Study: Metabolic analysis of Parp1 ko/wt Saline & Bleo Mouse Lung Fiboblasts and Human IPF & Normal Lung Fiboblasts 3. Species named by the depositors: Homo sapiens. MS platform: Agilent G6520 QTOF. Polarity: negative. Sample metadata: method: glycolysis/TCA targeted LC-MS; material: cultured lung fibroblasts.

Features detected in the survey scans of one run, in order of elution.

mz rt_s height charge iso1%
967.999 1057 1.4e3 - -
378.973 1057 1.0e3 - -
755.982 1057 9.3e2 - -
856.978 1057 8.9e2 - -
391.000 1057 8.7e2 - -
581.957 1057 8.3e2 - -
989.022 1057 7.4e2 - -
882.021 1057 7.2e2 - -
693.969 1057 7.1e2 - -
978.979 1057 6.8e2 - -
985.902 1057 6.7e2 - -
253.215 1057 6.5e2 - -
365.006 1057 6.0e2 - -
431.041 1057 5.9e2 - -
116.968 1058 1.1e3 - -
375.027 1058 1.0e3 - -
235.179 1058 9.2e2 - -
194.928 1058 8.6e2 - -
157.122 1059 1.6e3 - -
305.039 1059 1.5e3 - -
216.910 1059 1.4e3 - -
338.982 1059 9.0e2 - -
982.296 1059 8.4e2 - -
332.954 1059 7.0e2 - -
519.050 1059 6.5e2 - -
748.001 1059 5.9e2 - -
741.992 1060 1.1e3 - -
121.032 1060 9.2e2 - -
118.942 1061 1.4e3 - -
726.021 1061 1.3e3 - -
404.040 1061 9.8e2 - -
701.985 1061 8.1e2 - -
685.011 1061 6.2e2 - -
909.052 1061 5.9e2 - -
784.145 1062 1.4e3 - -
145.013 1062 8.5e2 - -
266.957 1062 8.1e2 - -
684.046 1062 7.6e2 - -
142.020 1062 7.0e2 - -
431.053 1063 1.2e3 - -
134.910 1063 9.7e2 - -
523.044 1063 8.8e2 1 45
763.979 1063 7.4e2 - -
288.952 1064 1.6e3 - -
494.045 1064 1.2e3 - -
426.081 1064 1.2e3 - -
227.202 1065 7.1e2 - -
136.935 1066 8.9e2 - -
535.036 1066 8.6e2 - -
455.093 1066 7.1e2 - -
331.553 1067 7.0e2 - -
246.973 1067 6.9e2 - -
447.061 1067 6.3e2 - -
1007.989 1067 6.0e2 - -
686.093 1068 1.5e3 - -
168.989 1068 1.5e3 - -
334.093 1068 1.4e3 - -
444.025 1068 1.1e3 - -
258.919 1068 8.7e2 - -
198.954 1068 7.3e2 - -
856.984 1068 5.9e2 - -
503.094 1068 5.5e2 - -
324.945 1069 1.3e3 - -
307.092 1069 1.2e3 - -
1005.969 1069 8.5e2 - -
205.985 1069 7.4e2 - -
522.040 1069 6.0e2 - -
424.034 1069 5.8e2 - -
211.124 1070 8.1e2 - -
421.983 1070 7.5e2 - -
192.960 1070 6.7e2 - -
132.937 1070 6.3e2 - -
702.066 1071 1.5e3 - -
145.014 1071 1.0e3 - -
171.137 1071 7.9e2 - -
463.030 1071 7.3e2 - -
348.069 1071 6.3e2 - -
205.982 1071 5.6e2 - -
284.266 1072 8.9e2 - -
344.031 1072 6.6e2 - -
299.004 1073 1.1e3 - -
176.045 1073 9.7e2 - -
272.089 1073 8.2e2 - -
982.396 1073 7.1e2 - -
275.088 1074 1.4e3 - -
404.012 1074 1.2e3 - -
419.985 1074 9.9e2 - -
308.078 1074 6.8e2 - -
208.070 1074 6.4e2 - -
210.996 1074 6.0e2 - -
368.037 1074 5.5e2 - -
258.922 1075 8.2e2 - -
406.011 1075 5.6e2 - -
249.031 1076 1.4e3 - -
122.907 1076 8.3e2 - -
134.046 1076 6.6e2 - -
305.037 1077 1.0e3 - -
325.022 1077 6.4e2 - -
171.134 1078 7.3e2 - -
328.111 1079 9.8e2 - -
288.911 1079 8.3e2 - -
193.051 1079 7.1e2 - -
421.001 1080 6.9e2 - -
253.214 1080 6.9e2 - -
338.064 1080 6.4e2 - -
1080.003 1080 5.9e2 - -
230.911 1080 5.8e2 - -
200.986 1081 1.5e3 - -
143.106 1081 8.5e2 - -
227.199 1082 8.1e2 - -
305.041 1084 9.6e2 - -
481.101 1084 5.7e2 - -
156.990 1085 1.1e3 - -
134.890 1086 1.3e3 - -
272.868 1086 7.5e2 - -
193.054 1086 6.7e2 - -
198.918 1087 1.2e3 - -
291.027 1087 7.0e2 - -
236.901 1087 6.9e2 - -
307.085 1088 1.3e3 - -
324.945 1088 9.5e2 - -
291.030 1088 7.7e2 - -
78.958 1089 1.3e3 - -
312.890 1089 1.1e3 - -
130.086 1089 1.0e3 - -
176.044 1089 9.7e2 - -
308.076 1089 7.2e2 - -
236.022 1091 1.2e3 - -
314.896 1091 7.4e2 - -
581.954 1091 6.9e2 - -
156.988 1092 9.5e2 - -
132.938 1092 9.1e2 - -
352.858 1092 6.9e2 - -
156.934 1094 9.6e2 - -
284.270 1094 8.5e2 - -
116.071 1094 6.3e2 - -
170.902 1095 1.4e3 - -
978.974 1096 7.8e2 - -
882.022 1096 5.9e2 - -
146.047 1097 7.0e2 - -
288.909 1098 1.5e3 - -
325.015 1098 7.6e2 - -
604.067 1099 1.1e3 - -
991.680 1099 8.5e2 - -
299.003 1099 8.3e2 - -
258.920 1101 6.8e2 - -
565.045 1101 5.8e2 - -
605.997 1102 1.5e3 - -
984.013 1102 1.0e3 - -
284.267 1102 8.4e2 - -
856.979 1102 8.3e2 - -
1176.241 1102 7.5e2 - -
174.828 1102 5.7e2 - -
235.182 1102 5.6e2 - -
132.934 1103 8.5e2 - -
197.805 1103 5.8e2 - -
261.057 1104 1.1e3 - -
470.253 1104 8.2e2 - -
991.884 1104 7.7e2 - -
121.031 1104 6.1e2 - -
171.137 1105 6.6e2 - -
991.484 1107 8.6e2 - -
133.010 1107 7.3e2 - -
959.978 1108 1.4e3 - -
116.964 1108 1.2e3 - -
176.895 1108 7.3e2 - -
650.098 1108 5.6e2 - -
991.283 1109 7.9e2 - -
155.946 1109 6.2e2 - -
246.892 1109 5.5e2 - -
261.059 1110 1.2e3 - -
1010.016 1110 6.2e2 - -
248.045 1110 5.7e2 - -
230.917 1110 5.6e2 - -
152.938 1111 7.7e2 - -
272.880 1112 1.3e3 - -
235.177 1112 5.8e2 - -
176.841 1113 8.8e2 - -
1007.987 1113 5.6e2 - -
153.868 1114 8.8e2 - -
94.979 1114 6.8e2 - -
169.833 1114 6.4e2 - -
346.053 1114 5.7e2 - -
192.907 1115 1.0e3 - -
176.893 1115 8.8e2 - -
671.079 1115 7.5e2 - -
196.908 1116 6.5e2 - -
614.144 1116 5.7e2 - -
157.120 1117 1.2e3 - -
984.001 1117 1.1e3 - -
687.052 1117 6.6e2 - -
170.905 1117 5.9e2 - -
121.029 1118 8.5e2 - -
601.321 1118 8.4e2 - -
246.887 1118 6.6e2 - -
193.051 1119 7.1e2 - -
581.959 1119 5.8e2 - -
249.033 1120 1.3e3 - -
288.905 1121 1.0e3 - -
233.926 1122 6.9e2 - -
192.956 1123 9.7e2 - -
259.019 1123 9.5e2 - -
978.977 1123 5.7e2 - -
176.843 1124 8.0e2 - -
248.882 1124 7.3e2 - -
119.135 1125 1.1e3 - -
479.139 1125 6.1e2 - -
180.837 1126 8.0e2 - -
272.877 1126 6.0e2 - -
248.043 1126 5.9e2 - -
495.113 1127 1.3e3 - -
173.957 1127 1.3e3 - -
227.201 1127 6.1e2 - -
1007.999 1127 5.6e2 - -
984.000 1128 9.2e2 - -
171.135 1128 9.2e2 - -
274.049 1128 8.8e2 - -
193.054 1128 8.5e2 - -
693.966 1128 6.5e2 - -
230.914 1128 6.4e2 - -
174.828 1129 8.2e2 - -
132.936 1131 1.2e3 - -
143.106 1132 7.8e2 - -
275.088 1132 6.4e2 - -
317.096 1132 5.8e2 - -
116.967 1133 1.1e3 - -
115.077 1133 6.9e2 - -
981.701 1133 5.8e2 - -
233.922 1134 7.1e2 - -
192.954 1135 1.0e3 - -
121.029 1135 7.9e2 - -
227.198 1135 7.4e2 - -
178.841 1136 1.5e3 - -
284.267 1136 9.6e2 - -
171.101 1136 6.1e2 - -
150.942 1136 5.8e2 - -
250.977 1136 5.6e2 - -
856.985 1137 6.5e2 - -
132.934 1138 1.1e3 - -
176.839 1138 1.1e3 - -
470.254 1138 7.5e2 - -
170.907 1139 5.8e2 - -
133.008 1139 5.5e2 - -
130.087 1140 1.0e3 - -
152.937 1140 9.3e2 - -
116.070 1140 7.5e2 - -
258.920 1141 9.9e2 - -
235.176 1141 7.7e2 - -
192.957 1142 9.6e2 - -
176.983 1143 1.0e3 - -
285.099 1143 1.0e3 - -
299.007 1143 7.2e2 - -
230.913 1143 6.4e2 - -
172.830 1144 1.5e3 - -
168.911 1144 7.5e2 - -
92.927 1144 6.1e2 - -
196.902 1144 5.6e2 - -
168.836 1145 1.2e3 - -
130.088 1145 7.8e2 - -
289.067 1145 7.1e2 - -
259.019 1145 6.8e2 - -
325.021 1146 7.4e2 - -
241.217 1147 9.0e2 - -
270.933 1147 7.2e2 - -
180.837 1147 6.4e2 - -
330.912 1147 5.9e2 - -
248.044 1148 8.4e2 - -
284.269 1148 8.1e2 - -
386.904 1148 6.3e2 - -
984.001 1149 9.6e2 - -
581.954 1149 6.9e2 - -
192.904 1150 6.6e2 - -
896.009 1151 1.1e3 - -
370.930 1151 6.1e2 - -
208.073 1153 7.3e2 - -
203.057 1153 6.3e2 - -
235.180 1153 6.1e2 - -
168.910 1154 6.8e2 - -
1010.010 1154 5.8e2 - -
230.915 1158 6.9e2 - -
295.994 1158 6.6e2 - -
227.201 1158 6.4e2 - -
277.017 1158 5.5e2 - -
96.969 1159 7.2e2 - -
213.001 1160 8.0e2 - -
196.036 1161 1.5e3 - -
742.064 1161 1.3e3 - -
147.029 1161 1.2e3 - -
199.042 1161 1.2e3 - -
210.919 1161 8.9e2 - -
425.091 1161 8.0e2 - -
143.106 1161 7.5e2 - -
138.858 1161 6.5e2 - -
234.995 1162 8.4e2 - -
171.101 1162 8.1e2 - -
309.953 1162 8.0e2 - -
299.002 1162 7.6e2 - -
134.036 1163 1.2e3 - -
250.977 1163 8.7e2 - -
208.070 1163 6.3e2 - -
293.993 1164 1.3e3 - -
117.012 1164 5.9e2 - -
90.019 1164 5.5e2 - -
411.076 1165 8.8e2 - -
87.009 1166 1.0e3 - -
273.000 1166 8.9e2 - -
121.029 1166 8.7e2 - -
119.135 1167 1.2e3 - -
1063.029 1167 5.5e2 - -
179.028 1168 9.8e2 - -
171.135 1168 6.6e2 - -
206.967 1169 1.0e3 - -
176.981 1169 9.1e2 - -
270.934 1171 7.7e2 - -
121.032 1171 6.4e2 - -
85.030 1172 1.3e3 - -
984.006 1172 1.2e3 - -
296.871 1172 7.4e2 - -
654.934 1172 7.1e2 - -
246.889 1173 1.1e3 - -
285.100 1174 9.9e2 - -
601.011 1174 6.6e2 - -
330.911 1174 5.9e2 - -
299.002 1174 5.6e2 - -
176.984 1175 8.8e2 - -
129.087 1175 6.2e2 - -
258.921 1176 1.1e3 - -
248.881 1176 6.4e2 - -
616.980 1177 1.4e3 - -
1176.234 1177 8.4e2 - -
685.198 1178 1.2e3 - -
150.945 1178 6.9e2 - -
286.914 1179 1.5e3 - -
259.021 1180 5.5e2 - -
308.976 1181 8.0e2 - -
168.990 1182 1.3e3 - -
178.841 1183 1.2e3 - -
258.919 1184 1.2e3 - -
439.964 1184 8.0e2 - -
1005.971 1184 6.3e2 - -
1008.000 1184 5.8e2 - -
281.247 1185 1.1e3 - -
143.108 1185 7.3e2 - -
156.991 1186 1.5e3 - -
119.135 1186 1.1e3 - -
284.265 1186 7.9e2 - -
180.838 1186 6.2e2 - -
343.075 1186 5.7e2 - -
403.004 1187 1.2e3 - -
194.905 1187 9.2e2 - -
755.983 1187 8.6e2 - -
108.901 1187 6.4e2 - -
174.953 1188 1.6e3 - -
174.827 1188 1.3e3 - -
325.018 1188 6.0e2 - -
345.085 1188 5.8e2 - -
176.045 1189 7.6e2 - -
256.235 1190 1.2e3 - -
229.011 1190 1.1e3 - -
176.841 1190 8.5e2 - -
230.912 1190 7.3e2 - -
330.909 1190 7.2e2 - -
487.282 1191 1.1e3 - -
208.072 1191 7.3e2 - -
294.994 1191 7.1e2 - -
248.884 1191 6.3e2 - -
116.966 1192 1.0e3 - -
193.050 1192 8.0e2 - -
336.893 1192 7.1e2 - -
192.956 1193 1.2e3 - -
827.986 1193 1.1e3 - -
235.180 1193 6.7e2 - -
150.941 1193 6.3e2 - -
78.959 1194 7.1e2 - -
299.001 1194 5.9e2 - -
166.975 1194 5.5e2 - -
152.938 1195 9.3e2 - -
192.902 1196 7.9e2 - -
284.264 1196 7.6e2 - -
155.946 1196 7.3e2 - -
270.931 1197 9.2e2 - -
156.943 1197 6.8e2 - -
250.977 1198 6.9e2 - -
143.106 1199 6.7e2 - -
230.912 1201 6.3e2 - -
403.998 1202 1.5e3 - -
261.056 1202 1.2e3 - -
121.028 1202 9.1e2 - -
346.056 1204 1.0e3 - -
193.049 1204 7.6e2 - -
192.904 1204 6.8e2 - -
424.975 1205 9.4e2 - -
241.216 1205 8.4e2 - -
176.839 1205 7.6e2 - -
503.997 1205 7.1e2 - -
483.980 1205 6.8e2 - -
478.993 1207 1.2e3 - -
499.952 1207 1.2e3 - -
346.052 1207 9.7e2 - -
514.881 1207 6.1e2 - -
